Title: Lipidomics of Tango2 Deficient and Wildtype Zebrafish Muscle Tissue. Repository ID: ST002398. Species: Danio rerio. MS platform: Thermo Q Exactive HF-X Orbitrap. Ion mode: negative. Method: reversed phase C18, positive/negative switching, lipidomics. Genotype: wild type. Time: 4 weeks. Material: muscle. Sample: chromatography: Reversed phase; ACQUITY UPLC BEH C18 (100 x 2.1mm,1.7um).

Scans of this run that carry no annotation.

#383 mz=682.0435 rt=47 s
453.0338=1000
682.0442=477
213.0143=371
143.0110=160
219.0206=115
650.0504=103
219.0467=58
239.0130=50
597.5120=48
229.0086=47
245.7710=42
104.0611=40
92.9949=37
199.9508=36
486.4385=34
61.9835=31

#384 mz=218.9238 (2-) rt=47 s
129.8667=1000
174.9896=944
160.8418=803
201.8352=658
127.8699=470
128.8696=434
198.9821=343
184.8765=328
161.8566=297
202.8867=266
175.0372=262
170.9869=236
61.9874=229
201.8800=228
178.9915=203
172.8835=197
60.5717=172
190.9938=158

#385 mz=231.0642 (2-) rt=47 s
231.0639=1000
184.9501=728
159.0422=430
167.0671=296
132.8670=259
127.8693=243
140.9597=174
156.9550=153
218.7100=125
181.8973=122
175.9410=119
99.9244=99
187.0735=80
187.9415=80
115.9198=77
210.9997=66
147.0609=65
190.9918=58

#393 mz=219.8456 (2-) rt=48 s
219.8454=1000
160.8415=32
129.8666=30
202.8868=19
201.8349=14
184.8760=11
161.8566=10
201.8799=9

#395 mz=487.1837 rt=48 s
259.1070=1000
73.0397=809
487.1839=638
215.0773=562
173.0582=100
85.0397=85
60.9178=66
160.8434=49
301.1168=45
60.9211=42
277.2604=32
303.9068=32
54.9007=31
316.2934=31
94.0968=30

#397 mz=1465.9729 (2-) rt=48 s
709.1890=1000
1339.7712=336
416.8531=319
177.6222=309
225.8799=292

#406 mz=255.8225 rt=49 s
219.8455=1000

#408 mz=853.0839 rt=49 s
853.0873=1000
219.0348=597
219.0614=435
350.7131=231
83.8862=215
127.8385=206
257.0075=204

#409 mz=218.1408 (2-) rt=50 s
127.8695=1000
159.8596=260
128.8779=71
181.8974=46
172.8680=42
174.9897=35

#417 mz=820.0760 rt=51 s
820.0784=1000
215.9873=746
216.0143=638
743.3509=133
195.2290=130

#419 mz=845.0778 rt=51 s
845.0780=1000
60.9232=869
712.0226=730
711.8812=654
600.7930=431
530.6740=393
419.8641=392
274.0660=377
485.7864=376

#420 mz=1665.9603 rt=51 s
218.0774=1000
218.0519=548
206.8635=264
1655.3594=260
249.5379=229

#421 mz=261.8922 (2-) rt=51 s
219.8454=1000
261.8928=556
246.8688=421
223.8395=406
228.9030=215
242.9191=186
218.0486=141
279.8577=110
210.8925=96
224.9078=91
220.8540=89
160.8416=68
202.8875=67
225.8379=56
184.8762=52
60.5952=50
201.8344=31

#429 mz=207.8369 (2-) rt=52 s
127.8695=1000
125.8724=522
163.8465=399
162.8386=397
159.8595=250
157.8626=136
207.8383=53

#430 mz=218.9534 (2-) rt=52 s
174.9892=1000
129.8664=896
215.9560=798
201.8347=754
160.8420=683
127.8693=433
184.8766=339
128.8697=330
198.9817=321
215.9814=299
202.8872=291
201.8789=265
61.9872=257
175.0367=235
60.7353=224
198.9995=217
170.9873=216
178.9928=208

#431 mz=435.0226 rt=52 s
435.0231=1000
347.0107=25
327.0069=22
415.0147=22
60.9224=14
395.0037=6
337.3688=5

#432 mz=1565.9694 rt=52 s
216.4497=1000
216.4225=698
531.5890=199
152.8393=171

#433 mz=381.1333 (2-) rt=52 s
381.1342=1000
216.4321=192
208.0757=105
154.0528=92
240.0655=73
96.9591=63
340.9829=46
361.0003=32
60.6891=28
199.9066=24
122.3256=20
339.0286=20
316.9874=20
141.6492=20
114.4799=18

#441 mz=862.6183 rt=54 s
213.0146=1000
702.4257=716
60.9128=580
301.7072=560
65.0509=324
211.1140=299
115.0474=281

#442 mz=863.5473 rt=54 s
213.0135=1000
60.9148=643
702.5085=637
493.0175=539
419.6972=480
60.9109=462
435.0233=456
388.9802=421
80.0346=393
473.8012=361

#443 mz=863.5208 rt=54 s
213.0142=1000
219.1239=599
219.0996=456
221.0816=278
553.2212=251
380.8542=251
282.7659=249
139.1799=227

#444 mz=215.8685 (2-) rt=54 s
125.8724=1000
157.8625=265
126.8805=75
170.8705=38

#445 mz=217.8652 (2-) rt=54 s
127.8695=1000
159.8596=295
128.8777=74
181.8971=57
172.8681=34

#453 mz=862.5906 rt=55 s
213.0139=1000
673.5193=546
357.1987=473

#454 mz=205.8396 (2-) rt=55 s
125.8724=1000
160.8416=283
157.8625=258
161.8494=250
205.8395=34

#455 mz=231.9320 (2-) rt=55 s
127.8695=1000
215.2754=431
175.9414=394
99.9249=390
181.8973=375
187.9418=230
115.9196=219
143.9517=213
159.8594=207
134.0469=207
134.8646=182
186.9355=164
100.9326=157
116.9277=154
204.8842=135
142.9434=133
129.9357=131
132.8672=115

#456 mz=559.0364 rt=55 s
559.0360=1000
217.0545=116
217.0292=39
491.0243=22
242.0620=19
543.3549=19
79.9378=19
539.0252=18
163.0953=17
131.0057=16

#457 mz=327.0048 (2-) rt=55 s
327.0054=1000
307.0000=227
217.0316=124
286.9921=90
60.6440=31
203.6000=19
296.3347=18
203.4494=16

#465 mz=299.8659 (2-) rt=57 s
263.8898=1000
261.8931=461
221.8428=410
112.9848=285
262.8820=226
219.8455=224
248.8668=218
217.5224=188
260.8857=135
68.9947=99
127.8695=85
299.8672=68
60.6192=56
246.8693=55
217.5479=55
242.9190=43
125.8733=42
228.9018=41

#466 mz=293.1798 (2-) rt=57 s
293.1798=1000
96.9592=530
219.0634=65
164.8360=34
252.9901=24
60.5624=17

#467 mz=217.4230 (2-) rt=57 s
127.8695=1000
159.8596=295
172.9923=82
128.8773=70
181.8971=56
145.0266=52
172.8674=40
125.8730=38

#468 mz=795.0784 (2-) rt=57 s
219.0625=1000
795.0797=714
60.5615=275
293.0993=235
69.5133=216
90.0956=213
71.7888=203
274.1062=200
147.9366=196
79.1457=190
85.7529=190
56.0317=183

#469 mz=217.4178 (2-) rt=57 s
127.8695=1000
159.8596=291
172.9924=76
128.8776=70
181.8972=49
172.8672=47
145.0266=46
125.8727=46

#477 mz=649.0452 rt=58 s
649.0460=1000
435.0231=198
215.2168=130
215.1904=58
213.0147=37
629.0370=34
301.7034=33
580.0527=21
501.0170=19
367.0146=17
124.0062=16
497.3800=15
347.0105=15
327.0070=14
387.0255=13
202.1290=13

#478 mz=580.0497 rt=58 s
580.0500=1000
367.0355=93
491.0447=21
559.0330=19
560.0410=17
60.9181=13
60.9149=12
511.0543=9
452.0228=7
238.1709=7

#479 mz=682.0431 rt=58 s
453.0331=1000
682.0437=460
213.0144=370
143.0112=194
219.0421=110
650.0520=80
229.0096=76
239.0114=74
219.0161=70
387.0242=43
366.2562=41
483.3931=38
92.9949=38
278.2552=36
321.9723=35
553.7381=34

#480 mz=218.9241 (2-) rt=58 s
174.9897=1000
129.8666=995
160.8417=938
216.8001=900
201.8347=795
127.8696=489
202.8868=431
128.8697=418
198.9814=284
184.8761=276
199.0002=276
161.8562=272
170.9871=264
201.8790=252
178.9921=230
172.8833=214
61.9873=185
175.0371=181

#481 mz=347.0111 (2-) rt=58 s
347.0120=1000
327.0059=261
216.7830=154
307.0026=107
189.1029=49
286.9935=46
60.6606=45
216.8090=45
160.8418=35
216.3076=25
120.9291=25
202.8377=24
62.4455=24
277.2126=24
106.7384=23
247.7042=23
168.6389=23
72.0425=22

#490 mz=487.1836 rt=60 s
259.1068=1000
487.1844=643
73.0397=632
215.0800=490
85.0399=90
60.9195=82
173.0583=76
215.0550=74
380.2180=38
267.7015=38
283.3246=35

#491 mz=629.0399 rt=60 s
629.0393=1000
218.0294=84
301.7011=28
609.0378=18
411.7178=16
485.4713=16
307.9447=13

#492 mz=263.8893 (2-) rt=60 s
221.8425=1000
263.8895=473
248.8673=355
219.4695=157
162.8386=108
244.9168=104
228.9032=102
222.8512=88
230.9001=82
242.9193=81
281.8536=78
60.5511=63
210.8929=55
245.8869=55
212.8898=51
186.8735=50
91.3612=49
217.8496=45

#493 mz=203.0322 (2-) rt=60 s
159.0422=1000
203.0323=329
123.8770=73
166.8328=43
143.8646=39
160.0455=31

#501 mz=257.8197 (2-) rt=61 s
221.8425=1000
219.8455=461

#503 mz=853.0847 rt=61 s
218.1856=1000
853.0925=969
213.0150=197
89.8907=194
333.6735=184
434.5298=167

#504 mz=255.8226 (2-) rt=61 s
219.8454=1000

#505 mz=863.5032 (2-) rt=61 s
213.0146=1000
60.9136=942
702.1351=924
301.7089=894
435.0235=643
60.9105=593
500.9836=495
303.6110=461
68.5288=451
75.3330=435
87.5329=387

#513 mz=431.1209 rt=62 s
231.0754=1000
199.0375=740
173.0577=424
431.1171=180
411.0046=121
171.0554=90
390.9958=81
57.0083=68
143.0492=63
60.9146=57
231.0495=57
60.9177=46
231.0095=41
162.8384=33
175.0428=32
125.0953=31

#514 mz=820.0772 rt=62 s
820.0723=1000
701.6962=326
60.9171=267
60.9141=186
703.8029=180
122.8459=163
231.7940=156
382.2634=148
357.7719=145

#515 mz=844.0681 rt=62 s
218.7820=1000
216.8775=306
755.5511=289
687.4242=281
579.2393=272
354.9086=258

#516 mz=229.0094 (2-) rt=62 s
229.0098=1000
80.9158=376
125.8724=121
181.8972=88
157.8625=32
202.8873=27
219.3678=27
182.9543=26
209.0036=25
204.8839=24
184.8762=24
142.9922=18
188.9969=17
60.5538=16
182.8281=16
184.9222=15
180.9902=15
211.1345=14

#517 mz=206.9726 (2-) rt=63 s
162.9824=1000
127.8695=613
118.9922=536
125.8724=352
206.9719=269
163.8465=263
162.8386=238
159.8596=154
157.8625=89
75.0022=59
126.8728=44

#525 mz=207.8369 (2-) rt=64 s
127.8695=1000
125.8725=563
162.8387=426
163.8466=404
159.8596=270
157.8626=148
215.9681=52
207.8374=52

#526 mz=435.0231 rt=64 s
435.0233=1000
347.0126=26
327.0064=21
415.0141=21
60.9209=16
233.0055=14
367.0181=9
82.0037=5

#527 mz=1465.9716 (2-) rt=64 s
216.4458=1000
481.7831=147
1042.2031=141
147.1176=139
145.0656=127
154.0517=116

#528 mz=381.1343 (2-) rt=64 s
381.1341=1000
218.0998=150
208.0759=127
240.0654=92
154.0531=83
96.9592=55
340.9846=49
169.7341=33
361.0060=31
268.6880=29
60.5956=27
323.8994=27
70.3073=26
96.1533=26
323.7846=24
164.8358=24
82.5022=22

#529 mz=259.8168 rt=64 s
221.8425=1000
223.8395=700
218.0926=66
259.8168=34

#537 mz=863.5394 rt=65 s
213.0143=1000
60.9139=865
701.7598=807
435.0280=633
610.1532=396
93.8783=359
169.9125=327

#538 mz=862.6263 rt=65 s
219.1043=1000
213.0147=494
307.9169=240
301.6996=239
140.0425=235
255.0374=215
103.0459=203

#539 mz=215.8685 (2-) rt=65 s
125.8725=1000
157.8626=291
126.8805=76
170.8702=40

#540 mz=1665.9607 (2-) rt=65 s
219.2827=1000
219.2588=445
134.1305=292
135.1038=275
526.6157=258
174.7846=242
